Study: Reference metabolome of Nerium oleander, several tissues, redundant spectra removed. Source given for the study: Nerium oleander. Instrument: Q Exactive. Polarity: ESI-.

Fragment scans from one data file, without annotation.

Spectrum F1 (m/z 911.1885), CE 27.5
strong (>30%): 271.025 284.032 285.040 300.027 301.035 447.093 463.088
medium (5-30%): 107.014 135.045 151.004 243.029 255.030 286.043
weak (<5%): 113.024 178.999 227.035 287.056 461.074

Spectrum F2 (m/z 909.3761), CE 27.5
strong (>30%): 191.056
medium (5-30%): 85.029 187.076 257.082 449.146
weak (<5%): 87.009 93.034 109.029 111.045 127.040 172.053 173.045 199.040 213.092 215.071 227.035 228.043 285.040

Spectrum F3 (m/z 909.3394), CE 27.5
strong (>30%): 135.045 151.004 287.056 449.109
medium (5-30%): 107.014
weak (<5%): 65.003 83.014 109.029 125.024 161.024 169.015 285.040 288.060 450.113

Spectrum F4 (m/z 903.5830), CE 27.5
strong (>30%): 503.338
medium (5-30%): 191.056 485.326
weak (<5%): 71.050 85.925 96.960 108.076 116.928 201.250 269.044 327.050 338.805 439.324 467.316 504.345 766.112

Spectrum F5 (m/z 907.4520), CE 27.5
strong (>30%): 116.928
medium (5-30%): 99.926

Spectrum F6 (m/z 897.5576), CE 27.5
strong (>30%): 277.217 341.233
medium (5-30%): 84.021 171.103 183.139 193.123 225.150 235.082 253.093
weak (<5%): 71.014 89.024 92.102 97.066 99.045 101.024 116.929 211.133 243.160

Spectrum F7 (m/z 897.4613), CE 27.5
strong (>30%): 207.102 225.113 255.232 861.487 897.465
medium (5-30%): 112.150 163.112 196.767 260.822 275.128 391.901 397.135 432.855 458.263 587.895

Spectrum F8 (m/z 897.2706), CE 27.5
strong (>30%): 271.025 300.027 505.099
medium (5-30%): 151.004 191.056 243.030 255.030 284.033 285.040 301.035 447.093
weak (<5%): 107.014 163.004 178.999 227.035 272.030 449.149 506.100

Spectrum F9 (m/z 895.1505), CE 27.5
strong (>30%): 295.025 447.072
medium (5-30%): 267.029 296.032 323.019
weak (<5%): 93.034 123.045 135.045 191.056 239.035 251.034 268.037 282.017 283.024 297.039 325.035 448.075 449.145

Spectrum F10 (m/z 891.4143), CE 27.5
strong (>30%): 117.035 145.030 207.102 633.380 634.384 855.442
medium (5-30%): 109.066 119.050 146.034 163.040 191.056 225.113 249.186 379.123 397.135 415.144 607.450 891.410

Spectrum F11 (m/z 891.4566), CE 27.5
strong (>30%): 116.928
medium (5-30%): 99.926
weak (<5%): 73.029 117.019

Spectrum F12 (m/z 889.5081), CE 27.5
strong (>30%): 277.218 293.213 447.928 697.052 889.500

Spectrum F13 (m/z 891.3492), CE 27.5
strong (>30%): 191.056
medium (5-30%): 85.029 353.088
weak (<5%): 87.009 93.034 127.040 133.029 161.024 173.045 192.059

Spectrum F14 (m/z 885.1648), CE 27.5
strong (>30%): 285.040
medium (5-30%): 311.056 401.087 447.093
weak (<5%): 133.029 149.025 151.004 175.040 191.056 199.040 217.051 283.061 286.044 341.066

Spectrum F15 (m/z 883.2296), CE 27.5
strong (>30%): 191.056
medium (5-30%): 85.029 187.076 257.082 271.025 300.027 433.077 449.145
weak (<5%): 87.009 93.034 127.040 151.004 172.053 173.045 215.072 227.035 255.029 301.035

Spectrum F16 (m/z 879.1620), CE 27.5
strong (>30%): 285.040 461.072
medium (5-30%): 133.029 327.051 417.083
weak (<5%): 71.014 85.029 113.024 149.024 151.004 175.040 199.040 284.033 286.044 297.040 298.047 299.056 357.062

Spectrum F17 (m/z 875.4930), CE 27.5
strong (>30%): 191.056 293.213 327.218
medium (5-30%): 253.091 497.667 745.653 875.490

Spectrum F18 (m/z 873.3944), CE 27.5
strong (>30%): 116.928
medium (5-30%): 99.926
weak (<5%): 73.029 114.934 116.972 117.019 117.929

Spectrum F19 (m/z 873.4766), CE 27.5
strong (>30%): 277.217
medium (5-30%): 156.072 199.098 207.102 209.119 235.081 511.158 721.430

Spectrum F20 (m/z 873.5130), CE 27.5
strong (>30%): 277.219 335.826 341.231 873.518
medium (5-30%): 81.905 116.928

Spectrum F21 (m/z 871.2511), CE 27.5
strong (>30%): 191.056
medium (5-30%): 353.088 517.156
weak (<5%): 85.029 87.009 93.034 127.040 135.045 161.024 173.045 179.035 192.059

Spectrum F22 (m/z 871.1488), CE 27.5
strong (>30%): 327.051 417.083
medium (5-30%): 133.029 284.033 285.040 297.040 298.048 299.056 357.061
weak (<5%): 93.034 191.056 311.056 328.054 339.051 418.086 451.159 452.164 453.165

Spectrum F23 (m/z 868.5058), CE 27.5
strong (>30%): 61.988
weak (<5%): 277.215 279.225

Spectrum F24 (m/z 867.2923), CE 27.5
strong (>30%): 135.045 151.004 287.056 449.109
medium (5-30%): 107.014
weak (<5%): 65.003 83.014 101.024 109.029 125.024 161.024 164.011 169.014 191.055 285.040 297.041 327.051 343.047

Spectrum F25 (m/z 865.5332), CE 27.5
strong (>30%): 293.212
medium (5-30%): 195.139 223.134 253.092 275.202
weak (<5%): 71.014 89.025 96.993 101.024 209.118 256.132 256.236 294.215 529.303 569.422

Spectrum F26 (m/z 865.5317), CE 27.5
strong (>30%): 277.217 309.207
medium (5-30%): 61.988 197.118 235.081 253.093 291.197
weak (<5%): 71.014 89.025 101.024 111.082 161.045 169.123 209.154 211.134 225.149 263.203 513.312

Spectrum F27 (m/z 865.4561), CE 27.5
strong (>30%): 141.017 209.118
medium (5-30%): 96.993 231.100 249.098 277.217
weak (<5%): 68.998 72.016 75.066 133.981 186.241 253.094 359.219 509.326 535.278 593.058 682.314

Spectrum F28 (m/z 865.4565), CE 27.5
strong (>30%): 141.017
medium (5-30%): 96.993 209.118 277.217 359.219
weak (<5%): 71.014 151.950 201.026 227.129 231.099 235.082 249.095 291.117 451.764 509.322 535.288 629.218 745.401

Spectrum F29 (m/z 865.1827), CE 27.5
strong (>30%): 284.033 285.040 327.051 357.062 417.083 447.093
medium (5-30%): 133.029 297.040 298.048 299.056 311.057 339.051 399.072
weak (<5%): 151.004 175.040 256.038 381.062 418.085

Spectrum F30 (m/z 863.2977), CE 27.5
strong (>30%): 191.056
medium (5-30%): 85.029 337.093
weak (<5%): 87.009 93.034 111.045 127.040 173.045 192.060

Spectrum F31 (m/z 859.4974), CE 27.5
strong (>30%): 92.101 116.929 134.895 136.891 277.217 327.218 859.497
medium (5-30%): 117.929 123.038 134.027 235.082 246.126 253.091 314.173 334.693 350.013 447.487 799.809

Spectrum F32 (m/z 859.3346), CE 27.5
strong (>30%): 134.895
weak (<5%): 99.926 134.867 135.895

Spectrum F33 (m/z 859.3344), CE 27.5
strong (>30%): 134.895
weak (<5%): 99.926 134.867 135.895

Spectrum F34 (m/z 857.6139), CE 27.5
strong (>30%): 485.327
medium (5-30%): 467.317
weak (<5%): 71.050 92.101 209.118 249.185 403.298 423.326 425.306 441.336 486.330

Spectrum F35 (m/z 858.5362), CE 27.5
strong (>30%): 84.009 277.217
medium (5-30%): 82.954 92.109
weak (<5%): 78.000 84.951 102.997 277.189 372.134 372.197 416.786 519.988 772.307

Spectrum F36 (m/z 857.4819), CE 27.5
strong (>30%): 116.928
medium (5-30%): 99.926
weak (<5%): 92.102 117.928 134.894 465.490

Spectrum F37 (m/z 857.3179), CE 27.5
strong (>30%): 134.895
weak (<5%): 99.925 135.895

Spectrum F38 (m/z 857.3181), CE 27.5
strong (>30%): 134.895
weak (<5%): 92.102 99.926

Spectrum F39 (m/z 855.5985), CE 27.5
strong (>30%): 487.343
medium (5-30%): 423.327 469.333 488.347
weak (<5%): 82.954 96.960 191.056 377.284 393.317 425.342 437.303 441.338 457.329 467.317 486.328

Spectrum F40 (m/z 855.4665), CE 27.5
strong (>30%): 207.102 277.217 721.418
medium (5-30%): 67.949 78.959 116.929 132.900 204.134 224.252 479.115

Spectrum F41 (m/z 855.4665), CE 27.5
strong (>30%): 207.102 277.216 721.417
medium (5-30%): 109.066 205.945 225.113 259.890 293.172 722.424 773.482

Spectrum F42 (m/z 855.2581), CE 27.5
strong (>30%): 191.056
medium (5-30%): 85.029 337.093 473.166
weak (<5%): 71.014 73.029 87.009 93.034 101.024 111.045 113.024 119.050 127.040 163.040 173.045 192.060 431.156

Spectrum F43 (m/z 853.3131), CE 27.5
strong (>30%): 135.045 151.004 287.056 449.109
medium (5-30%): 65.003 107.014
weak (<5%): 83.014 109.029 125.024 161.024 169.014

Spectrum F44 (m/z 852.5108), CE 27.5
strong (>30%): 61.988
weak (<5%): 92.101

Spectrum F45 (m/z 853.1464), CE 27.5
strong (>30%): 271.025 300.028 505.099
medium (5-30%): 151.004 191.056 243.030 255.030 301.035
weak (<5%): 107.014 108.021 109.029 163.003 178.998 227.035 245.045 254.023 272.030 463.088

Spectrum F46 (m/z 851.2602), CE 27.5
strong (>30%): 327.051 417.083
medium (5-30%): 59.014 133.029 191.056 284.032 285.040 297.040 298.048 299.056 328.054 357.062
weak (<5%): 163.040 175.040 311.056 339.051 418.088 432.102

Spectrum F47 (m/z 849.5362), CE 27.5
strong (>30%): 277.217 293.212
medium (5-30%): 59.014 195.139 223.134 253.092 275.201
weak (<5%): 71.014 80.965 113.024 140.101 174.968 235.083 251.024 399.934

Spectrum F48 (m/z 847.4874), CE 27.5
strong (>30%): 80.965 847.490
medium (5-30%): 71.014 78.986 79.957 94.981 134.975 148.991 152.986 164.986 225.008
weak (<5%): 85.029 106.981 116.929 122.976 206.997 241.013 255.232

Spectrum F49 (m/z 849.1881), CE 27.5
strong (>30%): 285.040
medium (5-30%): 133.029 311.056 447.093
weak (<5%): 107.014 117.035 149.024 151.004 175.040 191.056 199.040 217.050 281.045 283.061 286.044 341.067 401.088

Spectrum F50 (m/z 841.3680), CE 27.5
strong (>30%): 116.928
medium (5-30%): 99.926
weak (<5%): 116.971 117.019 117.928

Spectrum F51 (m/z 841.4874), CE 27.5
strong (>30%): 116.928
medium (5-30%): 99.926 117.929 118.926
weak (<5%): 92.101 118.934 293.213

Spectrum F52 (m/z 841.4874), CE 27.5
strong (>30%): 61.989 100.954 188.830 229.918 320.153 321.192 519.124 763.255

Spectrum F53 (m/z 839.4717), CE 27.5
strong (>30%): 116.928
medium (5-30%): 71.249 80.933 117.237 562.630

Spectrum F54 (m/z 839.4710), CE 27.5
strong (>30%): 116.928 124.150 193.166 355.936 378.420 566.193

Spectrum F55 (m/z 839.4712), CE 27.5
strong (>30%): 116.928
medium (5-30%): 291.198 293.212 353.972
weak (<5%): 72.083 78.959 188.800 241.068

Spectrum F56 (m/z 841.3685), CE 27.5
strong (>30%): 116.929
medium (5-30%): 99.926
weak (<5%): 116.972 117.020 117.929

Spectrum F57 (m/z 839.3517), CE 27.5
strong (>30%): 116.928
medium (5-30%): 99.926
weak (<5%): 117.929

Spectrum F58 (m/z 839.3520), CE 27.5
strong (>30%): 116.928
medium (5-30%): 99.926
weak (<5%): 117.928

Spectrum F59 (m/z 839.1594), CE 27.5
strong (>30%): 283.061 311.056 401.087
medium (5-30%): 117.034 191.056 269.046 281.045 323.056 341.066
weak (<5%): 59.014 93.034 135.045 161.024 163.040 268.038 282.053 285.040 295.061

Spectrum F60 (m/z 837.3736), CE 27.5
strong (>30%): 116.928
medium (5-30%): 99.926
weak (<5%): 116.973 117.929

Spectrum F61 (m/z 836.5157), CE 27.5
strong (>30%): 61.988

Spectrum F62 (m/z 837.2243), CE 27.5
strong (>30%): 327.051 417.083
medium (5-30%): 133.029 213.092 257.082 284.032 285.040 297.040 298.047 299.056 328.054 329.056 357.062 418.086 419.087
weak (<5%): 163.040 175.040 300.059

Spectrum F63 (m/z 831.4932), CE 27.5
strong (>30%): 80.965 831.492
medium (5-30%): 71.014 79.957 94.981 148.991 152.986 164.986 225.007
weak (<5%): 78.959 78.986 83.922 106.981 122.976 134.976 255.231 344.935 350.310

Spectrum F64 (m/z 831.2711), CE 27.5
strong (>30%): 283.061 311.056 401.088
medium (5-30%): 59.014 117.034 161.024 163.040 191.056 269.046 281.045 282.054 323.056 341.067 429.177
weak (<5%): 89.024 205.124 268.037 295.062

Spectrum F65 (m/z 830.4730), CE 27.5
strong (>30%): 116.928
medium (5-30%): 99.926
weak (<5%): 116.973 117.929 255.234

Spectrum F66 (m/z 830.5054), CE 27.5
strong (>30%): 82.954 84.009 249.186 277.217
medium (5-30%): 92.102 279.233 386.228 502.472 608.859 686.505
weak (<5%): 62.043 99.119 317.882

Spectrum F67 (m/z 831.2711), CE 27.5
strong (>30%): 283.061 311.056 401.088
medium (5-30%): 59.014 117.034 161.024 163.040 191.056 269.046 281.045 282.054 323.056 341.067 429.177
weak (<5%): 89.024 205.124 268.037 295.062

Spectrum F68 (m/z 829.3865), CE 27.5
strong (>30%): 148.053 163.076
weak (<5%): 59.014 71.014 149.056 164.080 191.056 367.139 417.249

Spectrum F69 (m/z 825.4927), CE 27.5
strong (>30%): 59.933 61.988 80.965 135.944 164.987 312.014 476.253 563.818 638.974 647.690 760.410

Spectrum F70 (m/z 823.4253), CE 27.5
strong (>30%): 191.056 209.119 341.234 823.420
medium (5-30%): 58.909 59.014 60.076 66.969 177.019 184.127 222.220 227.127 253.093 305.221 399.654 722.655

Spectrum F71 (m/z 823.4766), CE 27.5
strong (>30%): 92.102 277.219 291.195
medium (5-30%): 60.890 138.106

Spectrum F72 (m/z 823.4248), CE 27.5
strong (>30%): 61.988 191.056 209.119
medium (5-30%): 60.047 61.975 87.875 128.054 565.117 617.407 682.062

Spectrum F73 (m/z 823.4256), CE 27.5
strong (>30%): 191.055 209.118 341.234 823.427
medium (5-30%): 59.014 172.845 437.454 521.040 525.252 586.792 605.902 772.188

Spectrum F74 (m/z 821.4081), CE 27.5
strong (>30%): 191.056 207.102 209.118 341.233 821.405
medium (5-30%): 61.988 78.959 93.035 221.154 236.105 449.045 747.423 785.430
